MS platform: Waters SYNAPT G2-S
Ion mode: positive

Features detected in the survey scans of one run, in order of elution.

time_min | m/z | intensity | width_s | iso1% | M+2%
4.71 | 506.801 | 4.6e2 | 14 | - | -
4.71 | 486.836 | 4.4e2 | 7 | - | -
4.72 | 766.732 | 1.2e3 | 13 | 23 | -
4.72 | 668.760 | 8.8e2 | 7 | - | -
4.72 | 497.859 | 6.4e2 | 6 | - | -
4.72 | 399.882 | 5.3e2 | 6 | - | -
4.72 | 662.788 | 3.9e2 | 10 | - | -
4.72 | 672.769 | 3.8e2 | 6 | - | -
4.74 | 514.830 | 4.3e2 | 11 | - | -
4.76 | 800.723 | 5.7e2 | 10 | - | -
4.76 | 700.743 | 4.3e2 | 6 | - | -
4.78 | 692.823 | 4.2e2 | 8 | - | -
4.79 | 828.757 | 5.6e2 | 8 | - | -
4.79 | 514.871 | 4.9e2 | 9 | - | -
4.83 | 140.936 | 8.7e2 | 8 | - | -
4.83 | 346.877 | 4.8e2 | 7 | - | -
4.84 | 296.029 | 5.7e2 | 7 | - | -
4.84 | 604.769 | 4.3e2 | 9 | - | -
4.87 | 595.837 | 1.6e3 | 16 | - | -
4.87 | 497.861 | 1.1e3 | 8 | - | -
4.87 | 294.931 | 1.0e3 | 8 | - | -
4.87 | 399.884 | 9.4e2 | 5 | - | -
4.87 | 568.782 | 9.1e2 | 6 | - | -
4.87 | 694.816 | 6.2e2 | 5 | - | -
4.87 | 186.052 | 4.7e2 | 5 | - | -
4.87 | 308.850 | 4.1e2 | 4 | - | -
4.87 | 604.780 | 4.0e2 | 9 | - | -
4.89 | 316.920 | 1.5e3 | 7 | - | -
4.89 | 178.873 | 1.3e3 | 8 | - | -
4.89 | 218.943 | 1.1e3 | 7 | - | -
4.89 | 294.928 | 1.1e3 | 12 | - | -
4.89 | 301.908 | 1.0e3 | 6 | - | -
4.89 | 225.124 | 7.5e2 | 6 | - | -
4.89 | 394.904 | 5.2e2 | 8 | - | -
4.89 | 577.866 | 4.4e2 | 5 | - | -
4.89 | 278.951 | 3.8e2 | 6 | - | -
4.91 | 255.002 | 4.8e2 | 6 | - | -
4.91 | 462.879 | 4.2e2 | 5 | - | -
4.91 | 758.800 | 4.0e2 | 4 | - | -
4.92 | 458.471 | 1.6e3 | 19 | - | -
4.92 | 255.133 | 7.7e2 | 6 | - | -
4.92 | 282.066 | 7.4e2 | 6 | - | -
4.92 | 179.982 | 5.9e2 | 12 | - | -
4.92 | 293.029 | 5.6e2 | 6 | - | -
4.92 | 242.078 | 4.9e2 | 10 | - | -
4.92 | 465.090 | 3.9e2 | 6 | - | -
4.94 | 305.302 | 1.0e3 | 13 | - | -
4.94 | 362.368 | 8.2e2 | 21 | - | -
4.94 | 279.110 | 7.9e2 | 9 | 23 | -
4.94 | 427.968 | 6.3e2 | 12 | - | -
4.96 | 514.533 | 1.6e3 | 20 | 45 | 15
4.96 | 486.502 | 1.1e3 | 18 | 35 | -
4.96 | 137.071 | 8.1e2 | 13 | - | -
4.96 | 266.998 | 6.9e2 | 11 | - | -
4.96 | 758.226 | 4.5e2 | 5 | - | -
4.96 | 226.084 | 3.9e2 | 9 | - | -
4.98 | 268.300 | 7.4e2 | 20 | - | -
4.98 | 705.129 | 6.9e2 | 12 | - | -
4.98 | 527.873 | 5.5e2 | 13 | - | -
4.98 | 550.627 | 4.7e2 | 18 | - | -
4.99 | 779.148 | 1.4e3 | 16 | 67 | 64
4.99 | 174.112 | 8.8e2 | 8 | - | -
4.99 | 427.137 | 7.8e2 | 9 | - | -
5.01 | 366.901 | 1.1e3 | 16 | - | -
5.01 | 240.268 | 1.1e3 | 16 | 23 | -
5.03 | 182.079 | 7.5e2 | 5 | - | -
5.03 | 325.141 | 6.4e2 | 7 | - | -
5.03 | 205.998 | 5.7e2 | 13 | - | -
5.03 | 249.024 | 4.7e2 | 13 | - | -
5.03 | 706.129 | 4.6e2 | 11 | - | -
5.04 | 239.139 | 8.3e2 | 6 | - | -
5.04 | 439.171 | 6.5e2 | 14 | 38 | -
5.04 | 294.179 | 4.9e2 | 7 | - | -
5.06 | 334.337 | 1.2e3 | 17 | - | -
5.06 | 509.021 | 7.9e2 | 4 | - | -
5.06 | 455.094 | 7.4e2 | 4 | - | -
5.06 | 230.156 | 7.4e2 | 15 | 15 | -
5.06 | 123.044 | 7.3e2 | 4 | - | -
5.06 | 511.899 | 6.5e2 | 11 | - | -
5.06 | 432.100 | 5.0e2 | 8 | - | -
5.06 | 610.182 | 4.5e2 | 10 | - | -
5.06 | 293.062 | 4.0e2 | 10 | - | -
5.08 | 348.930 | 1.2e3 | 14 | - | -
5.08 | 284.331 | 8.9e2 | 17 | - | -
5.08 | 323.039 | 4.5e2 | 20 | - | -
5.08 | 188.092 | 4.0e2 | 18 | - | -
5.10 | 227.042 | 1.1e3 | 11 | - | -
5.10 | 325.138 | 1.1e3 | 9 | - | -
5.10 | 188.128 | 9.5e2 | 11 | - | -
5.10 | 211.069 | 9.4e2 | 9 | - | -
5.10 | 758.219 | 8.4e2 | 18 | 77 | 70
5.10 | 206.102 | 7.7e2 | 15 | - | -
5.10 | 148.097 | 6.6e2 | 6 | - | -
5.10 | 832.238 | 5.7e2 | 16 | - | -
5.10 | 104.070 | 5.3e2 | 8 | - | -
5.10 | 239.100 | 4.0e2 | 4 | - | -
5.11 | 431.096 | 1.6e3 | 10 | - | -
5.11 | 255.065 | 1.3e3 | 11 | 24 | -
5.11 | 469.051 | 1.0e3 | 12 | 30 | -
5.11 | 228.145 | 9.7e2 | 5 | - | -
5.11 | 162.055 | 8.3e2 | 5 | - | -
5.11 | 684.200 | 8.0e2 | 21 | - | -
5.11 | 459.474 | 7.9e2 | 21 | - | -
5.11 | 326.947 | 5.1e2 | 12 | - | -
5.11 | 489.913 | 3.9e2 | 11 | - | -
5.14 | 213.098 | 1.6e3 | 5 | - | -
5.14 | 123.055 | 1.4e3 | 9 | - | -
5.14 | 685.202 | 6.1e2 | 12 | 70 | 37
5.14 | 451.961 | 5.9e2 | 13 | - | -
5.14 | 141.066 | 5.2e2 | 13 | - | -
5.14 | 228.054 | 4.4e2 | 11 | - | -
5.14 | 686.194 | 4.0e2 | 8 | 56 | -
5.16 | 130.050 | 1.1e3 | 12 | - | -
5.16 | 539.019 | 1.1e3 | 9 | - | -
5.16 | 376.050 | 5.9e2 | 7 | - | -
5.16 | 811.031 | 4.5e2 | 8 | - | -
5.16 | 834.240 | 4.1e2 | 9 | 55 | -
5.16 | 398.031 | 3.8e2 | 10 | - | -
5.18 | 285.155 | 1.1e3 | 10 | - | -
5.18 | 288.983 | 9.5e2 | 11 | - | -
5.18 | 163.977 | 8.2e2 | 8 | - | -
5.18 | 124.087 | 4.7e2 | 10 | - | -
5.19 | 414.002 | 1.4e3 | 10 | - | -
5.19 | 288.986 | 1.0e3 | 9 | - | -
5.19 | 251.037 | 7.1e2 | 9 | - | -
5.19 | 789.048 | 6.6e2 | 5 | 27 | -
5.19 | 288.995 | 5.1e2 | 7 | - | -
5.19 | 664.031 | 4.4e2 | 5 | - | -
5.19 | 541.015 | 3.8e2 | 7 | - | -
5.21 | 163.969 | 9.5e2 | 13 | - | -
5.21 | 166.072 | 9.2e2 | 10 | - | -
5.21 | 198.087 | 8.0e2 | 7 | - | -
5.21 | 773.075 | 5.6e2 | 8 | - | -
5.23 | 165.054 | 1.6e3 | 4 | - | -
5.23 | 705.380 | 8.6e2 | 11 | 49 | 17
5.23 | 204.134 | 6.8e2 | 7 | - | -
5.23 | 158.093 | 5.2e2 | 6 | - | -
5.23 | 110.071 | 5.2e2 | 5 | - | -
5.23 | 152.081 | 4.1e2 | 7 | - | -
5.23 | 523.045 | 4.0e2 | 10 | - | -
5.24 | 332.957 | 1.3e3 | 5 | - | -
5.24 | 355.264 | 6.4e2 | 7 | - | -
5.24 | 148.004 | 5.2e2 | 4 | - | -
5.26 | 262.980 | 1.4e3 | 6 | - | -
5.26 | 240.268 | 8.5e2 | 5 | - | -
5.26 | 246.094 | 4.7e2 | 18 | - | -
5.28 | 120.966 | 1.7e3 | 4 | - | -
5.28 | 514.532 | 1.3e3 | 6 | 51 | -
5.28 | 508.989 | 1.3e3 | 6 | - | -
5.28 | 366.975 | 1.0e3 | 5 | - | -
5.28 | 754.999 | 8.6e2 | 7 | - | -
5.28 | 593.328 | 7.9e2 | 6 | - | -
5.28 | 736.980 | 5.9e2 | 10 | - | -
5.28 | 251.137 | 5.4e2 | 5 | - | -
5.28 | 218.087 | 4.2e2 | 6 | - | -
5.30 | 731.992 | 1.3e3 | 9 | 51 | -
5.30 | 226.045 | 1.0e3 | 6 | - | -
5.30 | 830.990 | 8.9e2 | 10 | - | -
5.30 | 567.988 | 6.2e2 | 9 | - | -
5.30 | 554.970 | 6.1e2 | 10 | - | -
5.30 | 769.005 | 5.3e2 | 4 | - | -
5.30 | 691.495 | 4.9e2 | 5 | - | -
5.30 | 748.982 | 4.8e2 | 10 | - | -
5.30 | 831.489 | 4.3e2 | 6 | - | -
5.30 | 801.968 | 4.3e2 | 5 | - | -
5.30 | 819.978 | 4.2e2 | 10 | - | -
5.30 | 644.958 | 3.9e2 | 4 | - | -
5.31 | 636.974 | 1.9e3 | 6 | 15 | -
5.31 | 718.977 | 1.6e3 | 6 | - | -
5.31 | 772.995 | 1.5e3 | 10 | - | -
5.31 | 759.978 | 1.5e3 | 10 | - | -
5.31 | 841.979 | 1.2e3 | 10 | 63 | -
5.31 | 813.995 | 1.2e3 | 10 | 50 | -
5.31 | 800.978 | 1.2e3 | 8 | - | -
5.31 | 789.989 | 9.7e2 | 5 | - | -
5.31 | 837.003 | 7.9e2 | 7 | - | -
5.31 | 649.990 | 7.4e2 | 12 | - | -
5.31 | 672.994 | 6.8e2 | 12 | - | -
5.31 | 678.476 | 6.6e2 | 6 | - | -
5.31 | 596.473 | 6.3e2 | 9 | 66 | -
5.31 | 773.496 | 6.2e2 | 9 | - | -
5.31 | 719.480 | 6.2e2 | 5 | - | -
5.31 | 637.474 | 6.0e2 | 8 | 48 | -
5.31 | 760.479 | 5.4e2 | 5 | - | -
5.31 | 450.977 | 4.3e2 | 9 | - | -
5.31 | 739.978 | 4.1e2 | 12 | - | -
5.33 | 761.516 | 1.3e3 | 5 | - | -
5.33 | 841.988 | 1.1e3 | 7 | 72 | -
5.33 | 736.967 | 6.1e2 | 9 | - | -
5.33 | 256.052 | 5.6e2 | 6 | - | -
5.33 | 664.995 | 5.3e2 | 11 | - | -
5.33 | 408.959 | 4.5e2 | 12 | - | -
5.33 | 837.035 | 4.2e2 | 9 | - | -
5.35 | 720.011 | 1.4e3 | 8 | - | -
5.35 | 748.991 | 6.3e2 | 7 | - | -
5.35 | 836.547 | 5.9e2 | 4 | - | -
5.35 | 572.961 | 5.3e2 | 9 | - | -
5.35 | 720.515 | 4.8e2 | 8 | - | -
5.35 | 254.983 | 4.5e2 | 9 | - | -
5.36 | 628.470 | 7.3e2 | 7 | - | -
